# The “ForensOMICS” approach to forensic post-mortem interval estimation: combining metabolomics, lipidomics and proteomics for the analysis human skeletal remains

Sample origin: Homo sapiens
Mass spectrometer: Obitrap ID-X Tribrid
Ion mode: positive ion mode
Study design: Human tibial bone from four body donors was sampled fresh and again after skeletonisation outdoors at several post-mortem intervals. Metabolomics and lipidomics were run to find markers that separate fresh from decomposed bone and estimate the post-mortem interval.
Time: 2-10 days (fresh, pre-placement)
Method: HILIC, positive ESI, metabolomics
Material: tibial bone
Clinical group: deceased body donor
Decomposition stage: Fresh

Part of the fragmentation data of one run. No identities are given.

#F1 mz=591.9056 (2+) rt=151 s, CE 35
mz[133.085] = 92
mz[134.741] = 19
mz[173.459] = 100
mz[177.111] = 43
mz[221.138] = 30
mz[270.950] = 21
mz[271.199] = 22
mz[341.335] = 23
mz[417.461] = 26
mz[477.349] = 22
mz[734.469] = 24
mz[824.333] = 24
mz[990.033] = 23
mz[1091.265] = 28

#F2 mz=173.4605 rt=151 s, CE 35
mz[54.977] = 24
mz[63.432] = 21
mz[65.671] = 22
mz[91.855] = 23
mz[93.061] = 22
mz[119.149] = 23
mz[122.336] = 23
mz[173.461] = 100

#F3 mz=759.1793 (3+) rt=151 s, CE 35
mz[173.458] = 100
mz[173.465] = 53
mz[177.111] = 97
mz[199.124] = 73
mz[265.565] = 50
mz[286.133] = 47
mz[299.060] = 60
mz[306.850] = 55
mz[314.826] = 54
mz[326.409] = 53
mz[443.749] = 58
mz[687.542] = 50
mz[1760.628] = 62
mz[1936.705] = 64

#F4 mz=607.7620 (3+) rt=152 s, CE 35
mz[161.117] = 7
mz[173.462] = 100
mz[177.111] = 24
mz[179.515] = 6
mz[221.137] = 10
mz[250.582] = 7
mz[250.597] = 7
mz[455.167] = 8
mz[521.328] = 8
mz[591.357] = 14
mz[869.692] = 8
mz[1321.974] = 7
mz[1352.944] = 8
mz[1474.782] = 8

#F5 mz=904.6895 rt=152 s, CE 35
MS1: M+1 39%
mz[133.085] = 100
mz[153.959] = 52
mz[287.256] = 66
mz[344.164] = 57
mz[355.213] = 60
mz[620.061] = 65
mz[683.455] = 72
mz[872.687] = 88

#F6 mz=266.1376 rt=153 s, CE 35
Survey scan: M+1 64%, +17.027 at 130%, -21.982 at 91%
mz[66.082] = 45
mz[94.987] = 46
mz[127.866] = 56
mz[140.070] = 52
mz[168.065] = 100
mz[266.137] = 78

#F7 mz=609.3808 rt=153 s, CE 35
mz[89.059] = 100
mz[105.069] = 42
mz[112.152] = 38
mz[133.085] = 70
mz[207.947] = 38
mz[227.200] = 55
mz[326.972] = 40
mz[515.265] = 37
mz[529.841] = 36

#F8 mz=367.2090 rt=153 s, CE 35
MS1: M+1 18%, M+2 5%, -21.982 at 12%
mz[132.024] = 2
mz[303.161] = 2
mz[310.045] = 3
mz[349.196] = 6
mz[367.208] = 100

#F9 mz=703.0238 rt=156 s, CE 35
mz[87.044] = 13
mz[88.022] = 12
mz[89.060] = 66
mz[116.053] = 40
mz[133.086] = 40
mz[177.112] = 21
mz[198.081] = 12
mz[221.138] = 11
mz[226.077] = 24
mz[260.065] = 14
mz[320.032] = 100
mz[361.058] = 11
mz[378.085] = 12
mz[383.995] = 10

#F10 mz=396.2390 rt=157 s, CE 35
mz[70.065] = 90
mz[86.096] = 89
mz[133.136] = 44
mz[133.849] = 43
mz[135.059] = 46
mz[155.010] = 100
mz[159.858] = 49
mz[159.962] = 41
mz[177.853] = 44
mz[279.230] = 50
mz[296.294] = 75
mz[350.303] = 65
mz[396.234] = 57

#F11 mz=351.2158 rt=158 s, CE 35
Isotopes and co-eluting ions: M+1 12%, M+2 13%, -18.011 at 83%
mz[67.054] = 64
mz[71.085] = 54
mz[79.054] = 56
mz[81.033] = 57
mz[81.069] = 100
mz[83.049] = 71
mz[91.054] = 66
mz[95.049] = 65
mz[95.085] = 81
mz[105.069] = 80
mz[151.111] = 85
mz[220.177] = 56
mz[315.194] = 75
mz[351.215] = 64

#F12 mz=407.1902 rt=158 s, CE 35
mz[106.033] = 22
mz[116.926] = 21
mz[140.858] = 19
mz[142.071] = 19
mz[301.266] = 21
mz[318.144] = 19
mz[351.198] = 23
mz[407.191] = 100

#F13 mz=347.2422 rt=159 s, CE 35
mz[61.977] = 34
mz[78.037] = 29
mz[84.890] = 38
mz[86.096] = 43
mz[89.059] = 33
mz[98.966] = 30
mz[99.852] = 29
mz[150.855] = 32
mz[151.030] = 35
mz[219.173] = 100
mz[227.268] = 33
mz[265.123] = 33
mz[281.947] = 33
mz[304.130] = 40

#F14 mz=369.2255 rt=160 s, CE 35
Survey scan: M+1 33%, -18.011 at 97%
mz[66.093] = 14
mz[70.065] = 13
mz[101.059] = 13
mz[176.905] = 18
mz[197.908] = 14
mz[201.091] = 14
mz[217.263] = 15
mz[250.893] = 12
mz[268.990] = 13
mz[285.952] = 13
mz[340.194] = 15
mz[369.224] = 100

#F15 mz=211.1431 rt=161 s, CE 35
mz[65.072] = 74
mz[73.932] = 78
mz[75.898] = 86
mz[83.049] = 80
mz[93.070] = 90
mz[145.060] = 100

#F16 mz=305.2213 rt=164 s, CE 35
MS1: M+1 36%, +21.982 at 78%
mz[72.051] = 54
mz[117.865] = 60
mz[206.261] = 51
mz[265.208] = 62
mz[290.211] = 100

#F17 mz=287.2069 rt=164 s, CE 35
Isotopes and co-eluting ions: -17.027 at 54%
mz[60.060] = 34
mz[98.059] = 100
mz[126.054] = 56
mz[128.070] = 50
mz[151.014] = 38
mz[176.016] = 32
mz[197.128] = 56

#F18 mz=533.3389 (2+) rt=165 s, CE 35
mz[102.067] = 10
mz[133.085] = 100
mz[134.089] = 8
mz[175.096] = 8
mz[177.111] = 58
mz[199.124] = 20
mz[221.137] = 32
mz[243.150] = 13
mz[309.190] = 8
mz[353.217] = 8
mz[397.243] = 7
mz[516.312] = 10
mz[524.826] = 9
mz[740.461] = 11

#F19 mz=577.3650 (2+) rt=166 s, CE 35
mz[131.070] = 10
mz[133.085] = 100
mz[173.458] = 24
mz[177.111] = 41
mz[199.125] = 13
mz[199.626] = 12
mz[221.137] = 21
mz[221.639] = 9
mz[243.151] = 11
mz[309.190] = 10
mz[353.217] = 13
mz[768.466] = 9
mz[873.539] = 10
mz[908.752] = 9

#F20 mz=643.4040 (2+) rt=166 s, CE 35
mz[133.085] = 100
mz[173.457] = 19
mz[173.466] = 11
mz[177.111] = 38
mz[221.137] = 27
mz[221.639] = 7
mz[229.651] = 8
mz[243.150] = 8
mz[265.164] = 8
mz[353.216] = 8
mz[635.390] = 9
mz[828.516] = 7
mz[916.570] = 8
mz[1005.627] = 7

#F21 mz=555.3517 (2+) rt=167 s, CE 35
mz[133.085] = 100
mz[134.088] = 12
mz[173.459] = 49
mz[177.111] = 50
mz[211.805] = 12
mz[221.137] = 30
mz[288.472] = 11
mz[332.127] = 12
mz[371.229] = 14
mz[392.096] = 13
mz[538.826] = 16
mz[547.341] = 14
mz[829.514] = 12
mz[956.370] = 12

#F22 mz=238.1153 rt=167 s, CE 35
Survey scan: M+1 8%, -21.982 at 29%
mz[57.078] = 7
mz[69.944] = 6
mz[72.939] = 6
mz[128.067] = 6
mz[176.797] = 6
mz[220.133] = 5
mz[238.115] = 100

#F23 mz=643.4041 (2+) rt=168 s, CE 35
mz[133.085] = 100
mz[134.088] = 13
mz[147.352] = 10
mz[147.363] = 12
mz[173.459] = 14
mz[177.111] = 39
mz[178.115] = 8
mz[188.797] = 7
mz[199.124] = 18
mz[221.137] = 27
mz[635.894] = 12
mz[636.393] = 9
mz[645.486] = 11
mz[917.559] = 8

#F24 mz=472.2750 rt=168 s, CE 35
mz[67.009] = 43
mz[69.889] = 40
mz[72.962] = 44
mz[86.096] = 100
mz[106.914] = 42
mz[117.098] = 44
mz[157.133] = 38
mz[159.065] = 43
mz[284.160] = 90
mz[299.883] = 45
mz[396.335] = 44
mz[403.910] = 46

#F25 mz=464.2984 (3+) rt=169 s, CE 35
mz[124.080] = 9
mz[133.085] = 100
mz[155.098] = 18
mz[173.455] = 20
mz[173.465] = 27
mz[177.111] = 73
mz[199.124] = 13
mz[199.626] = 8
mz[221.137] = 39
mz[243.151] = 12
mz[283.175] = 9
mz[309.190] = 10
mz[447.403] = 35
mz[547.333] = 10

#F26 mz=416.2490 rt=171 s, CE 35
mz[72.080] = 100
mz[109.886] = 46
mz[112.932] = 47
mz[126.127] = 67
mz[326.320] = 62

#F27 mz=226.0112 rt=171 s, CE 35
mz[70.065] = 94
mz[72.066] = 57
mz[158.993] = 57
mz[162.049] = 100

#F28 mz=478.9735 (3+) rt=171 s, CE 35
mz[124.080] = 12
mz[133.085] = 100
mz[134.089] = 16
mz[147.343] = 15
mz[147.363] = 24
mz[147.373] = 14
mz[173.463] = 15
mz[177.111] = 55
mz[178.114] = 12
mz[199.124] = 13
mz[221.137] = 18
mz[221.639] = 18
mz[463.397] = 20
mz[1248.958] = 13

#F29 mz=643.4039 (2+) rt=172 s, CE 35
mz[131.070] = 9
mz[133.085] = 100
mz[173.459] = 65
mz[177.111] = 49
mz[199.124] = 10
mz[221.137] = 29
mz[243.150] = 15
mz[283.174] = 8
mz[309.190] = 7
mz[397.242] = 9
mz[635.394] = 10
mz[916.561] = 8
mz[1048.642] = 8
mz[1137.699] = 9

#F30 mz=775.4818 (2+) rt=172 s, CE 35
mz[131.070] = 11
mz[133.085] = 100
mz[175.096] = 8
mz[177.111] = 49
mz[199.125] = 10
mz[221.137] = 24
mz[283.174] = 9
mz[353.216] = 8
mz[766.968] = 8
mz[767.468] = 8
mz[775.481] = 11
mz[1136.693] = 8
mz[1137.699] = 8
mz[1224.743] = 8

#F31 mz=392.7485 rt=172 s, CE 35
mz[89.059] = 100
mz[104.958] = 55
mz[133.909] = 43
mz[148.103] = 47
mz[161.970] = 44
mz[175.821] = 58
mz[227.203] = 45
mz[263.001] = 48
mz[271.247] = 53
mz[281.252] = 54
mz[284.835] = 48
mz[342.807] = 49
mz[348.354] = 55

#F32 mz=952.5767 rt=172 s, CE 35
mz[95.924] = 37
mz[98.859] = 36
mz[105.846] = 45
mz[115.950] = 45
mz[134.144] = 52
mz[177.132] = 72
mz[295.788] = 72
mz[446.805] = 75
mz[626.678] = 86
mz[639.194] = 81
mz[913.585] = 100

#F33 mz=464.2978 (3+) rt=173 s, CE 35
mz[133.085] = 100
mz[136.235] = 11
mz[173.460] = 52
mz[177.111] = 66
mz[209.398] = 12
mz[221.138] = 21
mz[229.863] = 12
mz[251.376] = 12
mz[271.622] = 12
mz[323.519] = 17
mz[447.403] = 62
mz[495.899] = 15
mz[918.968] = 15
mz[1090.036] = 13

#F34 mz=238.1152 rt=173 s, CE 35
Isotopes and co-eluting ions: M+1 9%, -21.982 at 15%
mz[82.017] = 6
mz[88.060] = 5
mz[172.174] = 6
mz[238.115] = 100

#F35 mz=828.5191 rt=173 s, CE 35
mz[89.059] = 66
mz[125.963] = 46
mz[133.085] = 61
mz[185.111] = 56
mz[367.998] = 68
mz[556.260] = 100
mz[559.335] = 75
mz[592.540] = 82

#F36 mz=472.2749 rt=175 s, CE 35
mz[72.080] = 100
mz[142.836] = 27
mz[227.138] = 42
mz[284.160] = 90
mz[285.163] = 34
mz[320.359] = 29
mz[351.771] = 31
mz[365.295] = 24
mz[383.655] = 27
mz[383.763] = 25
mz[404.048] = 27

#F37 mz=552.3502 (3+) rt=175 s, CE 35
mz[146.093] = 15
mz[155.098] = 28
mz[173.463] = 94
mz[177.111] = 100
mz[178.115] = 18
mz[199.125] = 37
mz[207.638] = 14
mz[221.137] = 60
mz[221.640] = 24
mz[243.150] = 19
mz[283.174] = 16
mz[353.214] = 14
mz[397.243] = 17
mz[536.457] = 18

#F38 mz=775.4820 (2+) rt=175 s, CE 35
mz[133.085] = 100
mz[173.456] = 24
mz[173.466] = 21
mz[175.096] = 12
mz[177.111] = 55
mz[199.124] = 11
mz[221.137] = 28
mz[221.639] = 13
mz[251.664] = 10
mz[353.216] = 10
mz[767.469] = 13
mz[775.482] = 11
mz[1093.669] = 8
mz[1313.795] = 8

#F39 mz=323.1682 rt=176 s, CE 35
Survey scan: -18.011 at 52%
mz[70.065] = 10
mz[186.882] = 6
mz[304.921] = 6
mz[311.907] = 6
mz[323.168] = 100

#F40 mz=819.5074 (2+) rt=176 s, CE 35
mz[139.009] = 6
mz[160.255] = 7
mz[173.454] = 14
mz[173.463] = 100
mz[175.264] = 6
mz[177.111] = 20
mz[197.025] = 8
mz[198.377] = 8
mz[221.137] = 17
mz[241.360] = 8
mz[269.419] = 8
mz[313.337] = 8

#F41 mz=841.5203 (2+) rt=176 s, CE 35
mz[173.454] = 25
mz[173.463] = 100
mz[177.112] = 16
mz[218.386] = 9
mz[221.137] = 19
mz[229.651] = 9
mz[274.856] = 9
mz[335.219] = 9
mz[353.156] = 8
mz[386.443] = 9
mz[589.634] = 8
mz[766.961] = 10
mz[813.983] = 9
mz[862.394] = 8

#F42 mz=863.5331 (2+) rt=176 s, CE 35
mz[156.407] = 11
mz[173.458] = 100
mz[173.467] = 27
mz[177.111] = 13
mz[207.439] = 10
mz[353.099] = 12
mz[403.902] = 12
mz[437.291] = 15
mz[509.696] = 13
mz[604.927] = 13
mz[836.614] = 13
mz[861.295] = 13
mz[1116.079] = 14
mz[1613.085] = 13

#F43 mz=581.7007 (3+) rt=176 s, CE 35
mz[147.349] = 52
mz[147.357] = 60
mz[147.374] = 36
mz[173.463] = 55
mz[177.111] = 100
mz[199.124] = 42
mz[221.137] = 93
mz[221.639] = 34
mz[317.841] = 38
mz[402.396] = 30
mz[680.941] = 29
mz[756.966] = 30
mz[992.272] = 33
mz[1462.638] = 32

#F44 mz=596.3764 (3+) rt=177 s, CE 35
mz[173.455] = 39
mz[173.464] = 84
mz[177.111] = 100
mz[199.124] = 42
mz[199.626] = 13
mz[221.138] = 64
mz[229.651] = 22
mz[243.150] = 36
mz[243.652] = 15
mz[265.164] = 20
mz[283.174] = 16
mz[309.189] = 16
mz[353.215] = 17
mz[579.480] = 19

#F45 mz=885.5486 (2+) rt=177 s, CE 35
mz[147.351] = 61
mz[147.359] = 69
mz[147.369] = 39
mz[173.461] = 89
mz[177.111] = 100
mz[353.215] = 37
mz[444.177] = 36
mz[462.693] = 36
mz[492.540] = 39
mz[943.698] = 43
mz[995.000] = 36
mz[1358.827] = 48
mz[1713.982] = 49
mz[1714.978] = 51

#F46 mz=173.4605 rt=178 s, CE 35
mz[50.977] = 51
mz[70.065] = 100
mz[95.116] = 51
mz[154.826] = 52

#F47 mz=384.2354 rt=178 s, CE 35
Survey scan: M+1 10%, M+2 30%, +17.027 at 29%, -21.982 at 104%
mz[86.060] = 3
mz[86.096] = 6
mz[117.090] = 6
mz[123.963] = 4
mz[184.858] = 3
mz[232.014] = 3
mz[309.203] = 7
mz[384.235] = 100

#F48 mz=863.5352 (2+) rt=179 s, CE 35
mz[173.456] = 76
mz[173.465] = 68
mz[177.111] = 100
mz[221.137] = 29
mz[268.229] = 24
mz[341.672] = 30
mz[482.009] = 26
mz[586.763] = 27
mz[634.501] = 25
mz[702.760] = 33
mz[855.518] = 26
mz[910.958] = 25
mz[1204.567] = 29
mz[1502.279] = 29

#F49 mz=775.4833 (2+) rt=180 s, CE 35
mz[133.085] = 100
mz[173.456] = 32
mz[173.465] = 22
mz[177.111] = 52
mz[221.137] = 21
mz[299.061] = 21
mz[482.292] = 19
mz[515.069] = 19
mz[586.508] = 19
mz[638.701] = 20
mz[808.458] = 20
mz[960.754] = 21
mz[1136.708] = 23
mz[1164.353] = 21

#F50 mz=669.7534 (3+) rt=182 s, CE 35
mz[173.456] = 63
mz[173.465] = 50
mz[177.111] = 100
mz[199.125] = 46
mz[219.771] = 22
mz[221.137] = 36
mz[241.234] = 22
mz[353.217] = 25
mz[375.417] = 23
mz[487.421] = 24
mz[899.537] = 24
mz[1519.330] = 26
mz[1843.642] = 26
mz[1917.489] = 31

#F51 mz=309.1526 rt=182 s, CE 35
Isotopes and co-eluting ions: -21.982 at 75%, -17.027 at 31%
mz[59.049] = 35
mz[137.045] = 17
mz[309.153] = 100

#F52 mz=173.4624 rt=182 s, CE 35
mz[70.065] = 87
mz[71.988] = 57
mz[113.070] = 100

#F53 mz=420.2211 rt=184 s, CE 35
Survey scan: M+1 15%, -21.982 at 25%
mz[81.924] = 4
mz[89.059] = 4
mz[108.868] = 3
mz[151.096] = 3
mz[236.136] = 7
mz[375.154] = 3
mz[375.199] = 8
mz[402.211] = 6
mz[420.221] = 100

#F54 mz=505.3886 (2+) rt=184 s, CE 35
mz[133.085] = 100
mz[147.353] = 29
mz[147.363] = 28
mz[147.382] = 17
mz[173.460] = 44
mz[177.111] = 55
mz[209.448] = 18
mz[221.137] = 22
mz[264.131] = 59
mz[362.222] = 29
mz[411.723] = 22
mz[422.120] = 20
mz[480.563] = 20
mz[844.873] = 19

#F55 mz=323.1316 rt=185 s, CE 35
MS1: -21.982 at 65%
mz[61.925] = 9
mz[108.098] = 9
mz[131.954] = 8
mz[323.132] = 100

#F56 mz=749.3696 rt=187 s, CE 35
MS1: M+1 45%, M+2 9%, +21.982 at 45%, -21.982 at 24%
mz[265.115] = 100
mz[507.242] = 3

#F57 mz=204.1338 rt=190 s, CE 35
mz[58.995] = 21
mz[59.930] = 34
mz[90.020] = 22
mz[98.060] = 47
mz[116.951] = 72
mz[123.978] = 20
mz[134.962] = 49
mz[180.955] = 45
mz[188.106] = 29
mz[204.138] = 100

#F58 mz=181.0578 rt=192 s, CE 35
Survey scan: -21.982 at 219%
mz[97.039] = 37
mz[181.057] = 100

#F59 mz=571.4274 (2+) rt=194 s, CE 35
mz[133.085] = 100
mz[147.345] = 12
mz[147.356] = 23
mz[147.365] = 17
mz[147.375] = 15
mz[173.460] = 28
mz[177.111] = 43
mz[199.124] = 18
mz[221.138] = 23
mz[283.863] = 14
mz[299.067] = 15
mz[696.821] = 13
mz[788.172] = 15
mz[991.343] = 16

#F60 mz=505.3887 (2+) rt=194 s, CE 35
mz[124.079] = 17
mz[133.085] = 100
mz[139.400] = 16
mz[151.638] = 16
mz[173.455] = 61
mz[173.465] = 61
mz[177.111] = 57
mz[184.885] = 16
mz[221.138] = 39
mz[224.684] = 17
mz[253.570] = 16
mz[362.222] = 49
mz[442.329] = 19
mz[656.849] = 20

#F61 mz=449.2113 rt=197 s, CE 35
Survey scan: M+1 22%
mz[236.100] = 100

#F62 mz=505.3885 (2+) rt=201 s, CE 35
mz[133.085] = 100
mz[173.456] = 42
mz[173.465] = 41
mz[177.112] = 43
mz[350.573] = 18
mz[360.898] = 18
mz[362.222] = 52
mz[362.724] = 23
mz[459.280] = 19
mz[503.302] = 20
mz[552.570] = 18
mz[555.544] = 19
mz[591.353] = 18
mz[635.385] = 20

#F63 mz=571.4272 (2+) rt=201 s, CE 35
mz[133.085] = 100
mz[147.342] = 18
mz[147.351] = 20
mz[147.361] = 35
mz[147.371] = 19
mz[173.462] = 28
mz[177.111] = 56
mz[288.196] = 18
mz[326.176] = 18
mz[426.055] = 18
mz[478.932] = 18
mz[671.364] = 17
mz[807.355] = 18
mz[809.122] = 21

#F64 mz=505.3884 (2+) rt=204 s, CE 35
mz[128.524] = 10
mz[133.085] = 100
mz[173.457] = 38
mz[177.111] = 43
mz[221.137] = 23
mz[242.417] = 16
mz[245.915] = 11
mz[265.595] = 13
mz[309.189] = 17
mz[362.222] = 28
mz[568.026] = 14
mz[635.382] = 16
mz[679.416] = 15
mz[1006.559] = 14

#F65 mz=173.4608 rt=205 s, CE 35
mz[52.153] = 15
mz[54.205] = 14
mz[65.845] = 15
mz[72.166] = 14
mz[100.091] = 14
mz[106.225] = 17
mz[143.066] = 15
mz[153.676] = 14
mz[173.458] = 100

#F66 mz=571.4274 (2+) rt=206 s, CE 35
mz[131.070] = 13
mz[133.085] = 100
mz[134.089] = 17
mz[134.616] = 14
mz[173.460] = 75
mz[173.636] = 14
mz[177.111] = 51
mz[221.137] = 27
mz[243.653] = 20
mz[314.495] = 13
mz[341.341] = 15
mz[347.764] = 14
mz[364.195] = 13
mz[632.529] = 17

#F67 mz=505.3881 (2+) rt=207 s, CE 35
mz[133.085] = 100
mz[158.160] = 20
mz[173.461] = 76
mz[177.112] = 57
mz[199.125] = 20
mz[218.993] = 20
mz[221.137] = 46
mz[285.022] = 19
mz[362.221] = 29
mz[415.285] = 19
mz[503.304] = 26
mz[547.327] = 28
mz[555.624] = 22
mz[728.366] = 20

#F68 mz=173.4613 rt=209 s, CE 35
mz[64.932] = 83
mz[124.924] = 100
mz[161.017] = 91
mz[162.015] = 88

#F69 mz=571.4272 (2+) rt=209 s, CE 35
mz[133.085] = 100
mz[173.462] = 71
mz[177.112] = 31
mz[223.567] = 14
mz[289.073] = 14
mz[292.671] = 15
mz[293.148] = 15
mz[296.158] = 16
mz[344.336] = 16
mz[409.244] = 26
mz[460.471] = 15
mz[548.320] = 14
mz[680.411] = 22
mz[1069.770] = 17

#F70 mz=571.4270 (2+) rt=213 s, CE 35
mz[117.090] = 20
mz[133.085] = 100
mz[173.456] = 26
mz[173.464] = 27
mz[177.111] = 45
mz[208.999] = 14
mz[212.757] = 14
mz[216.513] = 14
mz[221.640] = 14
mz[263.906] = 14
mz[296.160] = 29
mz[310.217] = 14
mz[313.423] = 14
mz[563.916] = 20

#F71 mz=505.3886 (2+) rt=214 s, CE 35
mz[104.106] = 15
mz[133.085] = 100
mz[140.426] = 14
mz[147.584] = 13
mz[163.040] = 14
mz[173.460] = 49
mz[174.014] = 13
mz[177.111] = 58
mz[205.943] = 14
mz[273.963] = 19
mz[362.220] = 27
mz[362.724] = 27
mz[388.377] = 19
mz[401.077] = 20

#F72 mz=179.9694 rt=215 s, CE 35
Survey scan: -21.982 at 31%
mz[51.206] = 46
mz[53.666] = 41
mz[65.789] = 42
mz[117.095] = 43
mz[142.118] = 46
mz[171.459] = 46
mz[173.458] = 100
mz[173.466] = 54

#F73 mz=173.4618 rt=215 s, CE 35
mz[61.093] = 67
mz[68.049] = 60
mz[70.065] = 100
mz[85.922] = 59
mz[87.044] = 74
mz[114.055] = 67
mz[115.075] = 81

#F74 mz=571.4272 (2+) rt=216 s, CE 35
mz[133.085] = 77
mz[145.441] = 13
mz[173.463] = 100
mz[177.112] = 24
mz[203.013] = 13
mz[246.572] = 13
mz[310.919] = 15
mz[365.938] = 18
mz[428.762] = 26
mz[483.826] = 21
mz[605.376] = 14
mz[613.238] = 14
mz[725.360] = 15
mz[725.438] = 14

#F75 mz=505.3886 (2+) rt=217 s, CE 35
mz[133.085] = 100
mz[136.075] = 39
mz[173.457] = 63
mz[177.112] = 49
mz[186.418] = 20
mz[221.138] = 24
mz[285.837] = 21
mz[362.221] = 53
mz[378.386] = 24
mz[403.758] = 18
mz[478.910] = 20
mz[503.308] = 24
mz[761.017] = 21
mz[904.774] = 24

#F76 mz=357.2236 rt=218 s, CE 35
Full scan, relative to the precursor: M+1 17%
mz[66.090] = 26
mz[72.911] = 27
mz[144.013] = 26
mz[151.861] = 30
mz[197.055] = 25
mz[198.185] = 26
mz[209.913] = 24
mz[234.162] = 30
mz[296.294] = 100

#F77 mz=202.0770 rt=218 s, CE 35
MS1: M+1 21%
mz[76.203] = 3
mz[104.328] = 3
mz[106.350] = 3
mz[132.969] = 4
mz[173.461] = 14
mz[184.474] = 4
mz[199.323] = 3
mz[202.077] = 100

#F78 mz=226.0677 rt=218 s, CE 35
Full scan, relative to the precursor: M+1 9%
mz[58.077] = 18
mz[61.949] = 18
mz[66.902] = 17
mz[66.987] = 19
mz[124.050] = 17
mz[133.952] = 18
mz[181.130] = 17
mz[226.068] = 100

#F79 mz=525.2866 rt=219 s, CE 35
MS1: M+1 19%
mz[86.096] = 3
mz[91.094] = 2
mz[98.032] = 2
mz[106.915] = 2
mz[131.827] = 2
mz[184.072] = 28
mz[185.076] = 5
mz[220.184] = 3
mz[235.171] = 2
mz[383.460] = 2
mz[387.995] = 2
mz[388.466] = 3
mz[476.863] = 2
mz[525.286] = 100

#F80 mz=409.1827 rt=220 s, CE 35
mz[66.265] = 8
mz[67.216] = 10
mz[104.481] = 8
mz[125.266] = 8
mz[147.336] = 11
mz[147.345] = 13
mz[147.356] = 17
mz[147.365] = 16
mz[147.375] = 11
mz[151.420] = 9
mz[173.462] = 21
mz[211.473] = 8
mz[380.930] = 9
mz[409.182] = 100

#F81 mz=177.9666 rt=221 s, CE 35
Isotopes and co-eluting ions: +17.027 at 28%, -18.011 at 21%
mz[72.031] = 32
mz[88.021] = 84
mz[91.054] = 100
mz[119.049] = 66
mz[121.087] = 31
mz[157.003] = 29
mz[157.093] = 29
mz[168.903] = 27
mz[172.095] = 29

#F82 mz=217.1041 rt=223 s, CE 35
mz[55.054] = 13
mz[100.862] = 10
mz[105.974] = 10
mz[136.041] = 12
mz[138.127] = 12
mz[156.138] = 19
mz[217.104] = 100

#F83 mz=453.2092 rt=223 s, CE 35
mz[120.852] = 8
mz[209.164] = 8
mz[239.109] = 9
mz[395.362] = 11
mz[453.209] = 100

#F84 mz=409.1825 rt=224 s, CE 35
mz[78.225] = 12
mz[99.561] = 14
mz[105.776] = 16
mz[106.390] = 13
mz[119.709] = 12
mz[173.460] = 70
mz[276.479] = 13
mz[314.140] = 14
mz[372.766] = 14
mz[406.626] = 13
mz[409.182] = 100

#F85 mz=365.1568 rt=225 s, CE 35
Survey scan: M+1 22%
mz[91.075] = 37
mz[155.060] = 33
mz[275.338] = 34
mz[365.156] = 100

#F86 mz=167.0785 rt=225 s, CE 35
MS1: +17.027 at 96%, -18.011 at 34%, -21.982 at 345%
mz[56.964] = 30
mz[68.049] = 96
mz[84.959] = 65
mz[111.091] = 45
mz[139.086] = 30
mz[167.079] = 100

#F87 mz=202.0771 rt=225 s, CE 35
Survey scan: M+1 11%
mz[55.028] = 3
mz[70.029] = 3
mz[90.887] = 3
mz[132.969] = 3
mz[142.158] = 6
mz[202.077] = 100

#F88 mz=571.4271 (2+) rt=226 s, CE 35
mz[117.090] = 22
mz[133.085] = 100
mz[173.456] = 81
mz[173.466] = 53
mz[177.111] = 25
mz[319.015] = 16
mz[445.051] = 16
mz[459.853] = 16
mz[483.824] = 19
mz[622.333] = 16
mz[775.054] = 17
mz[824.205] = 18
mz[1031.811] = 18
mz[1066.949] = 18

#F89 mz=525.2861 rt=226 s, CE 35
mz[89.059] = 9
mz[184.072] = 20
mz[203.222] = 8
mz[299.868] = 7
mz[352.217] = 7
mz[361.743] = 8
mz[419.910] = 8
mz[460.385] = 8
mz[511.116] = 7
mz[525.286] = 100

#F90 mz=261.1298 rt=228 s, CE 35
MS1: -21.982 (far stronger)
mz[57.087] = 28
mz[80.080] = 18
mz[257.214] = 21
mz[261.130] = 100

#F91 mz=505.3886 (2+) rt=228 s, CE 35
mz[117.091] = 15
mz[133.085] = 100
mz[152.817] = 13
mz[166.445] = 13
mz[173.458] = 49
mz[177.111] = 58
mz[199.124] = 23
mz[221.137] = 43
mz[238.192] = 20
mz[243.150] = 16
mz[362.222] = 31
mz[415.254] = 21
mz[498.524] = 17
mz[670.448] = 17
